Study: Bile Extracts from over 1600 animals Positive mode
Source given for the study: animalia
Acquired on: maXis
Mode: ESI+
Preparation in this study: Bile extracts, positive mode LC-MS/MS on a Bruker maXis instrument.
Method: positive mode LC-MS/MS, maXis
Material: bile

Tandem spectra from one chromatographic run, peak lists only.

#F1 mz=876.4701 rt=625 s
mass/charge = 167.974,185.987,373.173,373.211,480.243,487.211,552.245,577.521,808.260,808.484,809.333,809.483,810.492,811.489
int = 8,6,3,4,4,3,6,3,3,100,3,42,15,4

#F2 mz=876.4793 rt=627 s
mass/charge = 167.975,185.988,301.209,373.201,480.236,487.231,552.244,577.518,765.440,808.355,808.487,809.488,810.490,811.495
int = 8,4,2,5,3,4,4,3,2,7,100,51,12,2

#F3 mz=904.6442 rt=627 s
mass/charge = 164.009,165.011,188.085,206.006,220.039,226.946,228.080,268.052,286.066,290.041,304.084,308.048,326.059,327.058,328.056,362.904,577.520,578.510,599.517,603.325,603.381,603.529,604.539,605.513,605.548,697.461,698.473,834.499,835.463,835.504,836.464,836.661,837.666,838.603,838.678,902.589
int = 13,6,8,14,16,18,7,8,6,31,15,19,86,14,6,8,7,6,9,6,6,86,36,6,6,6,7,10,9,10,7,100,75,8,26,10

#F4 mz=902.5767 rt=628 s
mass/charge = 149.015,158.954,164.004,188.084,206.017,220.032,226.942,228.079,268.042,290.041,291.026,308.050,326.057,327.067,415.218,577.464,578.515,599.495,603.536,604.549,627.535,697.467,699.498,832.433,832.531,832.680,834.498,835.520,836.655,837.667,838.573,838.665,858.641,902.585
int = 7,5,10,6,26,8,12,9,5,47,6,27,100,13,6,7,6,9,38,9,5,12,6,5,5,10,19,9,86,37,6,14,7,14

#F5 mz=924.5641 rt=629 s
mass/charge = 120.953,134.991,200.952,206.014,278.069,289.978,290.035,291.043,308.049,312.049,325.982,326.012,326.060,388.963,443.249,519.264,528.338,603.536,625.506,723.483,762.449,762.490,766.530,804.500,805.488,808.504,816.532,836.578,854.563,854.669,892.545,892.590,924.562
int = 4,4,4,24,5,5,42,6,8,4,4,8,100,4,4,4,4,11,9,10,5,4,8,4,5,4,4,4,5,7,5,4,15

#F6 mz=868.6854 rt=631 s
mass/charge = 122.056,167.974,181.092,184.065,185.973,220.033,226.945,260.024,301.216,480.247,741.420,798.598,808.492,809.486,810.490,811.508,866.464,866.574,868.686
int = 10,5,4,9,4,6,10,5,6,5,4,5,35,29,7,4,5,6,100

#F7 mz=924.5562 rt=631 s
mass/charge = 120.961,158.967,164.001,167.981,206.014,210.058,226.947,228.077,272.033,290.004,290.040,294.068,296.048,308.048,326.063,327.051,443.252,603.545,625.509,626.520,723.422,723.488,762.469,762.511,763.466,804.521,805.445,806.501,816.499,835.592,836.621,854.669,855.644,888.449,892.533,906.505
int = 5,5,6,5,12,8,5,8,5,9,42,4,5,22,100,6,4,16,13,7,4,11,5,8,5,10,7,5,5,7,4,16,5,4,6,5

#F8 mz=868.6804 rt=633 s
mass/charge = 158.969,167.987,184.070,185.991,226.947,243.941,262.035,264.062,272.949,362.884,373.218,415.228,808.490,809.446,809.510,810.498,868.692
int = 4,4,4,4,5,4,4,5,4,4,4,5,40,11,14,9,100

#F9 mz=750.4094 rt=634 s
mass/charge = 158.961,184.067,421.224,463.016,616.442,616.512,616.557,617.583,678.596,685.440,693.316,694.357,696.373,709.213,709.384,710.202,710.268,710.317,710.387,711.204,711.384,712.297,712.387,746.495
int = 4,5,3,3,6,3,8,4,3,3,4,4,4,5,100,3,5,8,35,3,52,4,13,4

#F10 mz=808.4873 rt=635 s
mass/charge = 124.930,163.997,167.977,176.992,184.068,185.957,185.986,216.917,224.004,226.947,301.214,302.211,373.209,374.214,415.223,416.206,437.198,480.240,481.257,487.128,487.222,488.222,509.191,509.215,530.264,552.103,552.168,552.241,553.245,554.246,671.490,765.435,766.464,769.465,806.641,808.486
int = 2,1,21,2,1,2,8,1,2,1,7,2,16,3,5,1,2,8,1,1,11,5,1,1,3,1,2,11,4,1,2,4,1,1,1,100

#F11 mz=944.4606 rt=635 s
mass/charge = 167.977,185.991,226.949,373.207,415.217,480.248,481.255,487.228,552.207,552.243,616.540,808.209,808.316,808.477,809.491,810.497,810.571,876.472
int = 6,3,6,3,2,2,2,4,4,3,2,3,5,100,59,20,2,2

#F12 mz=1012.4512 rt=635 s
mass/charge = 158.960,226.948,373.213,552.235,808.165,808.343,808.494,808.697,809.302,809.490,810.396,810.492,811.489,811.545,834.532,876.388,876.461,877.495,878.479,950.552
int = 3,2,2,4,4,11,100,3,4,43,3,13,2,2,2,2,3,2,2,4

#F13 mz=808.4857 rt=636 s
mass/charge = 124.929,167.933,167.976,176.989,184.069,185.986,223.995,226.021,301.171,301.213,302.216,373.150,373.211,374.207,375.195,415.215,416.227,437.193,438.212,480.248,481.236,487.124,487.221,488.192,488.225,509.192,510.203,530.266,552.248,553.246,668.600,671.458,671.508,765.444,766.427,808.485
int = 2,1,21,1,2,13,1,1,1,6,2,1,15,4,1,3,1,2,1,9,1,1,15,1,2,2,1,3,15,3,1,2,2,3,3,100

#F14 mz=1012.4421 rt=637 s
mass/charge = 158.957,167.959,185.986,226.951,373.222,480.234,487.226,530.244,808.208,808.275,808.334,808.478,809.225,809.311,809.488,810.321,810.482,811.504,876.380,876.455,877.318,950.586
int = 3,2,2,6,3,3,3,2,3,3,7,100,3,2,40,3,13,5,2,3,2,3

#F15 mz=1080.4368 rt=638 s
mass/charge = 101.061,226.952,270.977,362.932,466.175,788.479,788.521,808.289,808.486,809.337,809.490,810.492,831.519,876.463,1078.278
int = 2,8,3,3,3,3,4,3,100,3,65,13,3,9,3

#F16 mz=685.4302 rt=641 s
mass/charge = 106.951,149.040,158.972,167.043,225.034,228.956,239.090,271.125,299.062,324.906,341.012,355.060,359.020,373.086,421.983,429.091,685.435
int = 6,9,10,5,10,5,14,6,8,5,6,8,20,6,5,6,100

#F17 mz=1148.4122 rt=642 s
mass/charge = 226.954,286.960,359.062,467.050,468.098,507.085,541.081,541.123,542.120,543.081,543.129,544.139,545.118,581.119,582.114,615.138,616.136,656.122,689.167,690.160,737.008,758.465,789.520,808.486,809.484,810.481,876.363,876.467,877.472,944.453,1077.254,1078.202,1078.271,1079.266,1080.248
int = 6,5,6,8,7,13,19,40,16,11,13,6,6,22,15,21,6,8,5,5,5,7,8,100,48,15,5,14,10,6,14,8,12,20,14

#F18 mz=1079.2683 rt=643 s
mass/charge = 158.958,226.948,282.051,285.012,297.076,299.064,300.056,355.062,357.071,359.027,361.022,372.095,373.106,374.081,417.026,431.079,448.116,487.194,762.518,808.319,808.486,809.235,809.405,809.485,810.496,811.509,876.484,877.451,877.490,879.519,944.459,945.429,1077.041,1077.268,1079.265
int = 3,2,2,3,3,3,3,3,5,3,2,3,2,2,2,2,3,2,2,5,63,2,4,30,8,2,5,2,2,2,4,3,5,85,100

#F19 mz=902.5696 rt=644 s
mass/charge = 95.081,107.062,158.956,164.004,200.947,206.014,207.014,218.923,226.952,289.989,290.030,291.036,296.044,308.048,326.060,327.018,327.068,362.937,373.210,430.900,577.517,599.457,600.469,603.543,604.522,697.458,834.481,834.517,835.467,836.497,836.548,836.594,836.647,837.668,900.582,902.570
int = 7,5,7,11,8,18,6,5,29,6,28,6,6,18,100,5,13,9,5,11,10,5,9,39,9,5,13,18,11,9,6,9,16,10,5,16

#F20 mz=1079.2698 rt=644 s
mass/charge = 158.966,226.950,239.095,299.044,300.058,300.889,301.066,311.940,328.190,345.969,355.068,356.024,356.058,357.066,361.001,362.922,371.105,373.073,375.094,430.099,431.046,762.511,808.221,808.338,808.487,809.493,810.488,876.406,876.462,877.451,944.474,1077.025,1077.093,1077.135,1077.266,1079.260
int = 2,9,2,3,4,3,4,3,3,3,4,3,6,5,2,3,4,3,3,3,3,3,3,8,100,43,12,3,7,4,3,6,9,10,75,66

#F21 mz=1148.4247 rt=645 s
mass/charge = 226.956,324.966,468.091,469.080,541.078,541.123,542.129,542.955,543.055,581.104,582.112,615.023,615.124,616.077,655.122,808.273,808.330,808.375,808.480,809.399,809.493,810.460,810.508,876.450,877.454,878.505,944.422,944.482,1078.231,1079.252,1080.254,1081.251,1082.265
int = 8,6,6,11,12,22,15,6,6,11,7,6,17,6,6,8,8,11,100,14,55,11,20,16,8,8,5,11,12,6,8,10,7

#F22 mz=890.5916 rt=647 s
mass/charge = 158.959,166.081,167.862,206.016,226.942,246.031,263.980,264.058,265.056,266.041,319.081,341.303,483.187,627.516,649.496,649.517,650.550,747.488,758.488,808.499,809.397,809.480,820.672,822.640,825.629
int = 4,26,5,4,10,10,5,100,12,4,5,5,5,7,15,17,5,13,6,13,5,9,8,5,5

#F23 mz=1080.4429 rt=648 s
mass/charge = 158.955,430.929,467.970,676.250,808.484,808.933,809.370,809.490,810.302,810.459,810.500,876.478,877.472,877.516,945.487,1077.270,1078.113,1078.263
int = 5,3,4,6,100,5,9,60,5,12,20,13,8,4,5,18,5,27

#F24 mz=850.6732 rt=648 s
mass/charge = 226.952,282.248,282.285,782.474,783.480,784.467,785.464,850.680
int = 9,5,5,5,6,7,8,100

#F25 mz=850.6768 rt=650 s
mass/charge = 158.961,203.056,226.938,264.054,292.960,310.286,437.175,452.097,630.275,645.524,784.464,785.487,850.677
int = 2,2,3,3,2,2,3,2,2,3,7,3,100

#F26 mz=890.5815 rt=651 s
mass/charge = 119.086,120.960,134.997,145.094,149.062,158.963,166.078,203.184,226.949,246.056,264.058,265.047,341.303,342.327,459.016,627.528,649.425,649.518,650.504,667.531,747.455,747.491,748.501,758.439,758.474,808.482,809.489,822.620
int = 4,8,2,2,3,8,9,2,13,4,100,7,6,3,2,4,2,10,5,3,3,5,4,4,6,9,3,3

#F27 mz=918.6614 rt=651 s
mass/charge = 135.997,158.959,160.957,226.907,226.953,236.030,498.929,782.476,784.490,808.490,850.380,850.434,850.495,850.678,851.512,851.650,852.554,852.646,852.698,853.622,853.710,854.654,873.651
int = 5,15,4,6,33,4,5,4,7,5,5,7,9,100,11,49,6,13,24,6,6,6,6

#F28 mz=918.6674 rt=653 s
mass/charge = 158.963,216.924,218.933,226.952,332.097,717.651,782.479,784.488,808.492,809.492,850.273,850.403,850.514,850.560,850.676,851.465,851.681,852.595,852.684,853.709,872.384,872.680,904.476,916.597
int = 9,6,4,17,3,3,4,12,4,5,4,6,4,7,100,6,50,5,27,4,3,5,4,6

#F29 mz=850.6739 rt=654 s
mass/charge = 158.964,180.096,184.075,226.943,264.018,264.052,447.929,484.327,512.314,526.259,688.609,782.423,782.466,784.492,785.473,785.523,805.511,850.672
int = 2,2,2,2,1,1,2,2,2,1,2,2,1,4,2,2,2,100

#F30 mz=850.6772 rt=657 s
mass/charge = 97.096,134.995,158.966,167.982,226.948,340.979,371.275,623.498,782.587,784.477,785.478,850.671
int = 2,2,2,2,5,2,1,2,1,5,3,100

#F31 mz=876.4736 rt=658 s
mass/charge = 167.978,185.988,226.955,301.203,373.211,374.213,415.229,480.246,487.159,487.209,530.258,552.236,553.254,765.448,808.226,808.322,808.485,809.331,809.487,810.397,810.493,811.485
int = 12,5,2,2,7,4,2,3,2,7,2,6,2,3,3,5,100,3,69,4,11,5

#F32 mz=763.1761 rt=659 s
mass/charge = 149.038,150.043,164.006,167.053,168.053,169.054,225.039,226.042,227.035,239.092,240.094,241.090,281.045,299.060,300.058,301.055,302.060,313.276,354.276,355.070,356.061,357.064,359.024,360.023,361.030,362.029,415.032,416.033,417.033,429.085,430.065,431.084,623.500,624.504,625.509,763.177
int = 2,2,2,6,3,3,3,2,3,5,4,2,2,12,7,7,2,2,2,2,2,2,6,5,5,2,2,3,2,2,2,3,22,11,2,100

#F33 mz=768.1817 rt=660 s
mass/charge = 95.079,131.081,143.079,158.960,226.948,294.927,313.270,354.280,362.929,623.391,623.503,624.388,624.503,625.515,764.061,764.177,764.992,765.172,765.868,765.979,766.177,768.180
int = 2,2,3,6,18,2,3,8,3,2,18,2,18,7,2,38,3,100,2,2,59,11

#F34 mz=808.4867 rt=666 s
mass/charge = 163.999,167.918,167.975,185.990,226.022,226.927,301.125,301.207,302.204,373.142,373.213,374.214,415.217,437.133,437.201,438.211,480.183,480.241,481.244,487.225,488.184,488.224,489.237,509.204,530.267,552.192,552.243,553.249,554.191,671.499,765.351,765.449,766.417,766.457,767.450,808.486
int = 1,1,20,10,2,1,1,6,2,1,16,2,6,1,3,2,1,8,1,12,1,5,2,2,3,4,15,3,1,1,3,6,1,2,2,100

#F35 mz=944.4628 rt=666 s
mass/charge = 167.983,185.984,226.952,373.204,415.230,488.213,552.213,552.253,808.346,808.484,809.487,810.505,811.471
int = 2,3,3,5,3,2,2,2,9,100,40,13,2

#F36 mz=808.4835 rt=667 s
mass/charge = 164.000,167.974,176.987,184.067,185.984,200.944,226.017,226.956,301.156,301.209,373.206,374.213,415.222,437.162,437.202,438.201,441.223,458.251,480.245,481.213,481.245,482.256,487.216,488.222,489.233,509.199,530.260,552.077,552.244,553.243,554.249,671.533,765.450,766.456,767.458,808.482
int = 1,14,1,2,11,2,2,2,1,5,12,3,7,1,2,2,1,1,10,1,3,1,12,5,1,2,2,1,8,3,1,1,4,2,1,100

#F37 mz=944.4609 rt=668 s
mass/charge = 167.980,185.984,415.214,480.230,552.225,552.274,808.196,808.325,808.484,809.488,810.422,810.476,811.514,812.442
int = 3,5,2,2,2,2,2,6,100,37,4,11,4,2

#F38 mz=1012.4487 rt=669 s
mass/charge = 167.976,226.936,270.962,301.209,480.233,531.264,552.196,552.246,808.317,808.483,809.494,809.607,810.150,810.397,810.492,811.414,811.483,876.462,877.486,950.570
int = 7,3,2,2,3,3,3,5,5,100,47,3,2,3,10,3,3,5,3,2

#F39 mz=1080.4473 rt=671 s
mass/charge = 158.955,226.953,373.224,762.438,808.146,808.331,808.484,809.169,809.324,809.480,810.436,810.487,876.485,877.458,944.481,1012.454
int = 4,12,4,5,5,11,100,9,5,55,6,13,8,8,7,4

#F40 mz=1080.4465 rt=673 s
mass/charge = 163.051,222.097,226.951,808.379,808.484,809.130,809.442,809.492,810.389,810.453,810.515,876.484,877.470,944.453
int = 4,5,5,14,100,5,23,44,4,9,12,11,5,11
